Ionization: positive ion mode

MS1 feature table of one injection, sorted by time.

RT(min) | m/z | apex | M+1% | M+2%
17.50 | 597.499 | 1.6e2 | - | -
17.50 | 655.571 | 1.5e2 | - | -
17.50 | 704.695 | 1.4e2 | - | -
17.50 | 706.710 | 1.1e2 | - | -
17.50 | 717.557 | 8.1e1 | - | -
17.50 | 597.510 | 2.0e2 | - | -
17.50 | 445.336 | 1.9e2 | - | -
17.50 | 712.636 | 1.9e2 | - | -
17.50 | 699.622 | 1.4e2 | - | -
17.50 | 680.605 | 1.2e2 | - | -
17.50 | 746.576 | 1.1e2 | - | -
17.50 | 716.700 | 1.1e2 | - | -
17.50 | 595.494 | 1.1e2 | - | -
17.50 | 499.506 | 8.9e1 | - | -
17.50 | 714.573 | 8.1e1 | - | -
17.50 | 948.737 | 7.1e1 | - | -
17.50 | 352.306 | 6.2e1 | - | -
17.51 | 651.663 | 1.4e2 | - | -
17.51 | 446.369 | 1.4e2 | - | -
17.51 | 456.458 | 1.2e2 | - | -
17.51 | 639.661 | 1.2e2 | - | -
17.51 | 691.682 | 9.0e1 | - | -
17.51 | 709.590 | 9.0e1 | - | -
17.51 | 704.545 | 7.6e1 | - | -
17.51 | 701.678 | 6.9e1 | - | -
17.51 | 485.491 | 6.5e1 | - | -
17.52 | 613.533 | 1.7e2 | - | -
17.52 | 666.681 | 1.7e2 | - | -
17.52 | 514.435 | 1.5e2 | - | -
17.52 | 665.669 | 1.4e2 | - | -
17.52 | 675.653 | 1.4e2 | - | -
17.52 | 533.370 | 6.8e1 | - | -
17.52 | 729.583 | 6.7e1 | - | -
17.52 | 1036.877 | 5.2e1 | - | -
17.53 | 513.418 | 1.8e2 | - | -
17.53 | 611.627 | 1.7e2 | - | -
17.53 | 473.385 | 1.7e2 | - | -
17.53 | 661.644 | 1.6e2 | - | -
17.53 | 394.346 | 1.2e2 | - | -
17.53 | 672.515 | 9.2e1 | - | -
17.53 | 542.563 | 8.7e1 | - | -
17.53 | 730.571 | 7.1e1 | - | -
17.53 | 715.686 | 6.6e1 | - | -
17.53 | 732.734 | 6.4e1 | - | -
17.54 | 651.651 | 1.7e2 | - | -
17.54 | 724.645 | 1.2e2 | - | -
17.54 | 697.597 | 1.1e2 | - | -
17.54 | 392.322 | 9.2e1 | - | -
17.54 | 694.709 | 9.1e1 | - | -
17.54 | 790.607 | 7.6e1 | - | -
17.54 | 470.377 | 7.4e1 | - | -
17.54 | 471.473 | 6.2e1 | - | -
17.54 | 400.392 | 5.8e1 | - | -
17.55 | 425.385 | 1.5e2 | - | -
17.55 | 598.637 | 9.2e1 | - | -
17.56 | 543.455 | 1.8e2 | - | -
17.56 | 696.621 | 1.5e2 | - | -
17.56 | 434.378 | 1.4e2 | - | -
17.56 | 653.545 | 1.0e2 | - | -
17.56 | 427.407 | 1.0e2 | - | -
17.56 | 704.554 | 9.7e1 | - | -
17.56 | 772.608 | 9.0e1 | - | -
17.56 | 663.479 | 7.5e1 | - | -
17.56 | 690.688 | 1.9e2 | - | -
17.56 | 714.642 | 1.6e2 | - | -
17.56 | 700.666 | 1.5e2 | - | -
17.56 | 710.647 | 1.3e2 | - | -
17.56 | 486.405 | 1.3e2 | - | -
17.56 | 665.679 | 1.1e2 | - | -
17.56 | 432.356 | 1.1e2 | - | -
17.56 | 584.608 | 1.1e2 | - | -
17.56 | 639.529 | 1.1e2 | - | -
17.56 | 705.545 | 9.8e1 | - | -
17.57 | 661.633 | 1.6e2 | - | -
17.57 | 583.604 | 1.5e2 | - | -
17.57 | 569.469 | 1.5e2 | - | -
17.57 | 469.445 | 1.5e2 | - | -
17.57 | 568.475 | 1.2e2 | - | -
17.57 | 702.534 | 1.1e2 | - | -
17.57 | 354.300 | 9.2e1 | - | -
17.57 | 528.556 | 8.8e1 | - | -
17.58 | 426.409 | 1.5e2 | - | -
17.58 | 523.855 | 1.1e2 | - | -
17.58 | 483.374 | 9.0e1 | - | -
17.58 | 744.580 | 8.4e1 | - | -
17.59 | 102.131 | 1.8e2 | - | -
17.59 | 657.593 | 1.6e2 | - | -
17.59 | 681.579 | 8.4e1 | - | -
17.59 | 482.828 | 7.1e1 | - | -
17.60 | 440.421 | 1.7e2 | - | -
17.60 | 612.647 | 9.4e1 | - | -
17.60 | 934.707 | 7.9e1 | - | -
17.60 | 732.725 | 7.5e1 | - | -
17.61 | 776.230 | 1.5e2 | 77 | 68
17.61 | 665.670 | 1.3e2 | - | -
17.61 | 541.445 | 1.3e2 | - | -
17.61 | 533.369 | 1.1e2 | - | -
17.61 | 639.545 | 1.0e2 | - | -
17.61 | 667.693 | 8.4e1 | - | -
17.61 | 717.552 | 7.5e1 | - | -
17.61 | 369.326 | 5.6e1 | - | -
17.61 | 357.266 | 1.8e2 | - | -
17.61 | 668.617 | 1.7e2 | - | -
17.61 | 675.523 | 1.2e2 | - | -
17.61 | 577.414 | 1.0e2 | - | -
17.61 | 733.559 | 9.3e1 | - | -
17.61 | 751.524 | 6.4e1 | - | -
17.62 | 515.429 | 1.7e2 | - | -
17.62 | 273.174 | 1.1e2 | - | -
17.62 | 556.583 | 9.5e1 | - | -
17.62 | 539.432 | 9.4e1 | - | -
17.62 | 731.572 | 8.1e1 | - | -
17.62 | 718.559 | 7.2e1 | - | -
17.62 | 676.518 | 6.4e1 | - | -
17.62 | 1046.928 | 5.3e1 | - | -
17.63 | 443.339 | 1.6e2 | - | -
17.63 | 661.506 | 1.3e2 | - | -
17.63 | 430.335 | 8.1e1 | - | -
17.63 | 102.095 | 7.3e1 | - | -
17.63 | 920.731 | 6.2e1 | - | -
17.64 | 583.597 | 1.8e2 | - | -
17.64 | 575.419 | 1.0e2 | - | -
17.64 | 428.424 | 8.8e1 | - | -
17.64 | 725.624 | 8.4e1 | - | -
17.64 | 313.239 | 7.9e1 | - | -
17.64 | 413.279 | 5.9e1 | - | -
17.65 | 687.645 | 1.2e2 | - | -
17.65 | 584.618 | 9.5e1 | - | -
17.66 | 569.474 | 1.7e2 | - | -
17.66 | 366.324 | 1.5e2 | - | -
17.66 | 460.381 | 1.2e2 | - | -
17.66 | 441.418 | 1.0e2 | - | -
17.66 | 601.452 | 9.9e1 | - | -
17.66 | 457.351 | 9.0e1 | - | -
17.66 | 773.629 | 5.6e1 | - | -
17.67 | 583.483 | 1.5e2 | - | -
17.67 | 680.700 | 1.3e2 | - | -
17.67 | 587.397 | 1.2e2 | - | -
17.67 | 471.374 | 1.2e2 | - | -
17.67 | 694.733 | 6.8e1 | - | -
17.67 | 657.570 | 1.8e2 | - | -
17.67 | 617.581 | 1.6e2 | - | -
17.67 | 429.321 | 1.3e2 | - | -
17.67 | 675.660 | 1.3e2 | - | -
17.67 | 394.350 | 1.1e2 | - | -
17.67 | 398.372 | 9.5e1 | - | -
17.67 | 528.548 | 8.0e1 | - | -
17.67 | 495.362 | 7.3e1 | - | -
17.67 | 705.707 | 6.6e1 | - | -
17.67 | 743.575 | 6.1e1 | - | -
17.68 | 599.523 | 1.8e2 | - | -
17.68 | 555.462 | 1.4e2 | - | -
17.68 | 625.532 | 1.2e2 | - | -
17.68 | 706.710 | 1.0e2 | - | -
17.68 | 444.356 | 9.3e1 | - | -
17.68 | 679.693 | 8.6e1 | - | -
17.68 | 730.711 | 8.0e1 | - | -
17.68 | 727.667 | 7.9e1 | - | -
17.68 | 645.503 | 6.7e1 | - | -
17.69 | 474.400 | 1.8e2 | - | -
17.69 | 436.392 | 1.8e2 | - | -
17.69 | 422.376 | 1.8e2 | - | -
17.69 | 663.655 | 1.7e2 | - | -
17.69 | 704.693 | 1.4e2 | - | -
17.69 | 540.440 | 1.2e2 | - | -
17.69 | 412.391 | 1.2e2 | - | -
17.69 | 442.437 | 1.2e2 | - | -
17.69 | 584.609 | 1.1e2 | - | -
17.69 | 567.462 | 1.1e2 | - | -
17.69 | 511.402 | 1.0e2 | - | -
17.69 | 691.694 | 1.0e2 | - | -
17.69 | 539.420 | 9.8e1 | - | -
17.69 | 368.320 | 7.7e1 | - | -
17.70 | 652.671 | 1.9e2 | - | -
17.70 | 655.572 | 1.4e2 | - | -
17.70 | 486.405 | 1.4e2 | - | -
17.70 | 710.632 | 1.3e2 | - | -
17.70 | 611.516 | 1.1e2 | - | -
17.70 | 483.372 | 1.0e2 | - | -
17.70 | 754.669 | 9.2e1 | - | -
17.70 | 694.617 | 8.8e1 | - | -
17.70 | 485.500 | 6.1e1 | - | -
17.70 | 1052.926 | 5.2e1 | - | -
17.71 | 559.490 | 2.0e2 | - | -
17.71 | 626.560 | 2.0e2 | - | -
17.71 | 448.392 | 1.8e2 | - | -
17.71 | 449.389 | 1.8e2 | - | -
17.71 | 474.405 | 1.7e2 | - | -
17.71 | 597.619 | 1.5e2 | - | -
17.71 | 425.386 | 1.4e2 | - | -
17.71 | 673.639 | 1.3e2 | - | -
17.71 | 595.492 | 1.3e2 | - | -
17.71 | 568.476 | 1.2e2 | - | -
17.71 | 472.392 | 1.1e2 | - | -
17.71 | 697.607 | 1.1e2 | - | -
17.71 | 653.544 | 1.1e2 | - | -
17.71 | 705.535 | 1.0e2 | - | -
17.71 | 718.711 | 1.0e2 | - | -
17.71 | 701.552 | 9.5e1 | - | -
17.71 | 691.520 | 7.8e1 | - | -
17.71 | 392.316 | 7.6e1 | - | -
17.71 | 523.862 | 7.2e1 | - | -
17.71 | 470.371 | 6.5e1 | - | -
17.72 | 498.406 | 1.9e2 | - | -
17.72 | 527.433 | 1.9e2 | - | -
17.72 | 526.431 | 1.8e2 | - | -
17.72 | 700.666 | 1.6e2 | - | -
17.72 | 666.691 | 1.5e2 | - | -
17.72 | 469.454 | 1.3e2 | - | -
17.72 | 658.508 | 1.3e2 | - | -
17.72 | 638.545 | 1.2e2 | - | -
17.72 | 527.540 | 1.1e2 | - | -
17.72 | 687.654 | 1.0e2 | - | -
17.72 | 528.553 | 9.4e1 | - | -
17.72 | 747.575 | 8.0e1 | - | -
17.72 | 744.575 | 7.3e1 | - | -
17.72 | 484.487 | 1.7e2 | - | -
17.72 | 417.321 | 1.5e2 | - | -
17.72 | 541.553 | 1.4e2 | - | -
17.72 | 446.365 | 1.4e2 | - | -
17.72 | 625.650 | 1.3e2 | - | -
17.72 | 553.444 | 1.2e2 | - | -
17.72 | 639.543 | 1.1e2 | - | -
17.72 | 542.561 | 1.1e2 | - | -
17.72 | 525.415 | 8.6e1 | - | -
17.72 | 499.506 | 8.4e1 | - | -
17.72 | 402.306 | 7.9e1 | - | -
17.72 | 651.537 | 7.4e1 | - | -
17.73 | 447.367 | 1.9e2 | - | -
17.73 | 459.363 | 1.8e2 | - | -
17.73 | 682.616 | 1.7e2 | - | -
17.73 | 726.649 | 1.5e2 | - | -
17.73 | 541.446 | 1.5e2 | - | -
17.73 | 692.692 | 1.4e2 | - | -
17.73 | 711.625 | 1.2e2 | - | -
17.73 | 717.564 | 9.6e1 | - | -
17.73 | 313.244 | 8.5e1 | - | -
17.73 | 500.525 | 7.4e1 | - | -
17.73 | 533.371 | 7.3e1 | - | -
17.73 | 400.389 | 6.7e1 | - | -
17.74 | 640.570 | 2.0e2 | - | -
17.74 | 499.406 | 1.9e2 | - | -
17.74 | 498.399 | 1.8e2 | - | -
17.74 | 659.628 | 1.4e2 | - | -
17.74 | 596.495 | 1.4e2 | - | -
17.74 | 689.534 | 1.2e2 | - | -
17.74 | 405.320 | 1.2e2 | - | -
17.74 | 399.364 | 9.9e1 | - | -
17.74 | 381.331 | 9.0e1 | - | -
17.74 | 619.456 | 7.5e1 | - | -
17.74 | 667.690 | 7.3e1 | - | -
17.74 | 382.346 | 6.5e1 | - | -
17.74 | 336.297 | 5.2e1 | - | -
17.75 | 647.622 | 1.8e2 | - | -
17.75 | 671.589 | 1.7e2 | - | -
17.75 | 669.584 | 1.4e2 | - | -
17.75 | 651.661 | 1.4e2 | - | -
17.75 | 613.520 | 1.4e2 | - | -
17.75 | 639.658 | 1.4e2 | - | -
17.75 | 597.614 | 1.3e2 | - | -
17.75 | 689.675 | 1.0e2 | - | -
17.75 | 703.693 | 8.4e1 | - | -
17.75 | 514.535 | 7.8e1 | - | -
17.75 | 403.314 | 7.5e1 | - | -
17.75 | 414.409 | 6.2e1 | - | -
17.75 | 352.306 | 6.1e1 | - | -
17.76 | 645.609 | 1.6e2 | - | -
17.76 | 514.431 | 1.6e2 | - | -
17.76 | 483.468 | 1.6e2 | - | -
17.76 | 703.552 | 1.2e2 | - | -
17.76 | 746.573 | 9.6e1 | - | -
17.76 | 716.555 | 7.5e1 | - | -
17.77 | 409.357 | 1.9e2 | - | -
17.77 | 431.337 | 1.7e2 | - | -
17.77 | 423.364 | 1.6e2 | - | -
17.77 | 470.469 | 1.6e2 | - | -
17.77 | 500.421 | 1.4e2 | - | -
17.77 | 366.323 | 1.4e2 | - | -
17.77 | 569.589 | 1.4e2 | - | -
17.77 | 441.418 | 1.1e2 | - | -
17.77 | 906.726 | 1.1e2 | 78 | -
17.77 | 719.546 | 8.7e1 | - | -
17.77 | 730.711 | 8.0e1 | - | -
17.77 | 790.605 | 7.8e1 | - | -
17.77 | 672.515 | 7.1e1 | - | -
17.77 | 731.569 | 6.5e1 | - | -
17.78 | 453.418 | 2.0e2 | - | -
17.78 | 397.353 | 1.7e2 | - | -
17.78 | 411.368 | 1.7e2 | - | -
17.78 | 423.370 | 1.7e2 | - | -
17.78 | 514.441 | 1.6e2 | - | -
17.78 | 497.390 | 1.1e2 | - | -
17.78 | 567.461 | 1.0e2 | - | -
17.78 | 691.682 | 9.5e1 | - | -
17.78 | 570.600 | 8.7e1 | - | -
17.78 | 217.111 | 8.6e1 | - | -
17.78 | 736.637 | 8.5e1 | - | -
17.78 | 772.614 | 7.1e1 | - | -
17.78 | 649.472 | 6.1e1 | - | -
17.78 | 322.298 | 6.0e1 | - | -
17.78 | 610.192 | 6.0e1 | - | -
17.78 | 637.642 | 1.9e2 | - | -
17.78 | 668.603 | 1.8e2 | - | -
17.78 | 435.373 | 1.6e2 | - | -
17.78 | 501.417 | 1.6e2 | - | -
17.78 | 613.533 | 1.5e2 | - | -
17.78 | 405.325 | 1.2e2 | - | -
17.78 | 921.723 | 7.7e1 | - | -
17.78 | 392.322 | 7.4e1 | - | -
17.79 | 699.612 | 1.6e2 | - | -
17.79 | 484.827 | 1.5e2 | - | -
17.80 | 482.831 | 1.4e2 | - | -
17.80 | 523.857 | 1.1e2 | - | -
17.81 | 100.016 | 1.2e2 | - | -
17.83 | 270.895 | 1.6e2 | - | -
17.83 | 196.001 | 5.8e1 | - | -
17.83 | 158.010 | 1.5e2 | - | -
17.83 | 248.862 | 5.2e1 | - | -
17.84 | 275.894 | 1.1e2 | - | -
17.84 | 156.976 | 9.1e1 | - | -
17.84 | 318.886 | 7.7e1 | - | -
17.84 | 253.846 | 6.9e1 | - | -
17.85 | 130.014 | 9.0e1 | - | -
17.85 | 126.971 | 6.0e1 | - | -
17.86 | 328.890 | 1.0e2 | - | -
17.87 | 277.870 | 1.6e2 | - | -
17.87 | 304.893 | 1.3e2 | - | -
17.87 | 169.985 | 1.2e2 | - | -
17.87 | 163.999 | 6.6e1 | - | -
17.87 | 139.003 | 6.4e1 | - | -
17.87 | 404.796 | 5.4e1 | - | -
17.88 | 303.890 | 1.6e2 | - | -
17.88 | 153.958 | 1.5e2 | - | -
17.88 | 110.525 | 9.1e1 | - | -
17.88 | 125.966 | 7.7e1 | - | -
17.88 | 326.884 | 6.7e1 | - | -
17.88 | 153.006 | 5.3e1 | - | -
17.88 | 143.048 | 4.2e1 | - | -
17.89 | 297.888 | 1.4e2 | - | -
17.89 | 156.978 | 1.1e2 | - | -
17.89 | 112.967 | 5.4e1 | - | -
17.89 | 256.903 | 4.8e1 | - | -
17.89 | 109.025 | 4.8e1 | - | -
17.89 | 153.994 | 4.1e1 | - | -
17.89 | 304.897 | 1.4e2 | - | -
17.89 | 201.004 | 6.7e1 | - | -
17.89 | 312.891 | 4.7e1 | - | -
17.90 | 299.898 | 1.9e2 | - | -
17.90 | 139.975 | 1.9e2 | - | -
17.90 | 171.999 | 1.1e2 | - | -
17.90 | 263.873 | 7.0e1 | - | -
17.90 | 404.809 | 6.8e1 | - | -
17.90 | 140.964 | 5.4e1 | - | -
17.90 | 262.875 | 4.4e1 | - | -
17.91 | 298.892 | 5.9e1 | - | -
17.91 | 260.887 | 5.6e1 | - | -
17.91 | 371.797 | 5.2e1 | - | -
17.91 | 105.969 | 4.9e1 | - | -
17.92 | 180.997 | 7.8e1 | - | -
17.92 | 494.813 | 7.3e1 | - | -
17.93 | 129.962 | 4.6e1 | - | -
17.94 | 142.968 | 1.7e2 | - | -
17.94 | 408.792 | 1.6e2 | - | -
17.94 | 147.975 | 1.4e2 | - | -
17.94 | 254.865 | 6.2e1 | - | -
17.94 | 102.018 | 5.6e1 | - | -
17.94 | 276.901 | 7.3e1 | - | -
17.94 | 305.897 | 5.3e1 | - | -
17.94 | 241.891 | 5.0e1 | - | -
17.94 | 260.883 | 5.0e1 | - | -
17.94 | 597.650 | 4.6e1 | - | -
17.94 | 406.800 | 4.4e1 | - | -
17.95 | 159.975 | 1.8e2 | - | -
17.95 | 114.972 | 1.2e2 | - | -
17.96 | 139.972 | 1.7e2 | - | -
17.96 | 481.720 | 5.3e1 | - | -
17.96 | 509.718 | 5.2e1 | - | -
17.96 | 270.891 | 5.2e1 | - | -
17.97 | 259.896 | 1.2e2 | - | -
17.97 | 480.720 | 7.6e1 | - | -
17.98 | 247.950 | 7.8e1 | - | -
17.98 | 180.994 | 6.1e1 | - | -
17.99 | 509.724 | 6.0e1 | 24 | -
17.99 | 244.878 | 5.6e1 | - | -
17.99 | 404.817 | 4.2e1 | - | -
18.00 | 318.797 | 7.9e1 | - | -
18.00 | 153.956 | 7.3e1 | - | -
18.00 | 131.977 | 4.6e1 | - | -
18.00 | 363.795 | 1.6e2 | - | -
18.00 | 288.897 | 7.9e1 | - | -
18.00 | 125.971 | 4.8e1 | - | -
18.01 | 318.802 | 7.5e1 | - | -
18.01 | 453.774 | 5.9e1 | - | -
18.02 | 141.001 | 4.8e1 | - | -
18.02 | 481.729 | 4.5e1 | - | -
18.04 | 111.978 | 1.7e2 | - | -
18.11 | 143.966 | 7.1e1 | - | -
18.11 | 139.970 | 1.0e2 | - | -
18.13 | 184.985 | 4.2e1 | - | -
18.15 | 115.975 | 5.4e1 | - | -
